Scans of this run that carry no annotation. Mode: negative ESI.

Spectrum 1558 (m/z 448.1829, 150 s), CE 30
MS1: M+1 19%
strong (>30%): 61.9871

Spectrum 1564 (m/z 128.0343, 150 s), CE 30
strong (>30%): 128.0343
weak (<5%): 53.6315 62.8513 67.8697 72.7012 98.1960

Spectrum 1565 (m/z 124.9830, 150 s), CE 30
strong (>30%): 50.3188 61.9872

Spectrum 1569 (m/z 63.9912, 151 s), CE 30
strong (>30%): 63.9913

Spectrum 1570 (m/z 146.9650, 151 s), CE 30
strong (>30%): 61.9871

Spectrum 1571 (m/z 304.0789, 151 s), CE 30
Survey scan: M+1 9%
strong (>30%): 61.9870 165.9072 211.9007 257.8942
medium (5-30%): 149.9127 154.0508 195.9054 213.9162 241.8992
weak (<5%): 92.0497

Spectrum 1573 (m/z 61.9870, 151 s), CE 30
strong (>30%): 61.9870

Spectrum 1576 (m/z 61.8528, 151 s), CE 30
strong (>30%): 61.9870

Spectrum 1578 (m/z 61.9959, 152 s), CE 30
strong (>30%): 61.9870

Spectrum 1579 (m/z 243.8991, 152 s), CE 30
strong (>30%): 61.9870 197.9061 243.8994
weak (<5%): 103.9191 105.9239 149.9121 151.9136 215.9206

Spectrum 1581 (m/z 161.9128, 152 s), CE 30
strong (>30%): 115.9196 161.9128
medium (5-30%): 61.9871

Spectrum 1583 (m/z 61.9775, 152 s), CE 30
strong (>30%): 61.9871

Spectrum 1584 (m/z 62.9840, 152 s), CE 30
strong (>30%): 62.9841 62.9911

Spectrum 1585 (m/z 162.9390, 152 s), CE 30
strong (>30%): 61.9871 116.9198

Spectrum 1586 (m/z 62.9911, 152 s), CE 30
strong (>30%): 62.9841 62.9910

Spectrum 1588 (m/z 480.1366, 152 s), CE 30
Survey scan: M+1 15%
strong (>30%): 61.9871

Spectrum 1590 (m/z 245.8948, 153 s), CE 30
strong (>30%): 61.9871 199.9013 245.8949
weak (<5%): 63.9914

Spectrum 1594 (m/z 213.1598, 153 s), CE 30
strong (>30%): 61.9871 103.9191 149.9122
medium (5-30%): 64.9692 120.8982 149.1159 167.9229 184.9020 195.9053
weak (<5%): 67.1007 118.8740 121.9430

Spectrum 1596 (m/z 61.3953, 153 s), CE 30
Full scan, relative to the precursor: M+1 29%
strong (>30%): 61.3932 61.3972 61.5796 61.8543
medium (5-30%): 61.5903

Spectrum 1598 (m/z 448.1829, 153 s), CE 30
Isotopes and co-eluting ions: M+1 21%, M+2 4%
strong (>30%): 61.9871

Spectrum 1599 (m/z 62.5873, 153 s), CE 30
strong (>30%): 61.9870
weak (<5%): 62.9840 62.9910

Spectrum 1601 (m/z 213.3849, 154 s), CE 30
strong (>30%): 61.9871 103.9191 149.9122
medium (5-30%): 167.9229 195.9060
weak (<5%): 64.9689 139.0400 149.1155

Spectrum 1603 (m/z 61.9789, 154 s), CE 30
strong (>30%): 61.9870

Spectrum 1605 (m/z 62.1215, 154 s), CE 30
strong (>30%): 61.9870

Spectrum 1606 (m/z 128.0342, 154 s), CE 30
strong (>30%): 128.0343
weak (<5%): 57.8988 93.9457 118.1084

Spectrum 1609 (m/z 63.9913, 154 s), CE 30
strong (>30%): 63.9913

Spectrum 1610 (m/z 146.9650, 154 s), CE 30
strong (>30%): 61.9871

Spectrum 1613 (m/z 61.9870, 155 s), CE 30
strong (>30%): 61.9871

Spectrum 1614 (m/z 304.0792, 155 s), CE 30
strong (>30%): 61.9871 165.9073 211.9007 257.8940
medium (5-30%): 195.9057 213.9163 241.8988
weak (<5%): 103.9195 149.9118

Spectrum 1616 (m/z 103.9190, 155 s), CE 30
strong (>30%): 103.9191
weak (<5%): 103.9401

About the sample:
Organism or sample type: Arabidopsis thaliana
Instrument: Thermo Q Exactive HF hybrid Orbitrap
This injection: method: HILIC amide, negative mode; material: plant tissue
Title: Arabidopsis Nit1 knockout metabolomics
Accession: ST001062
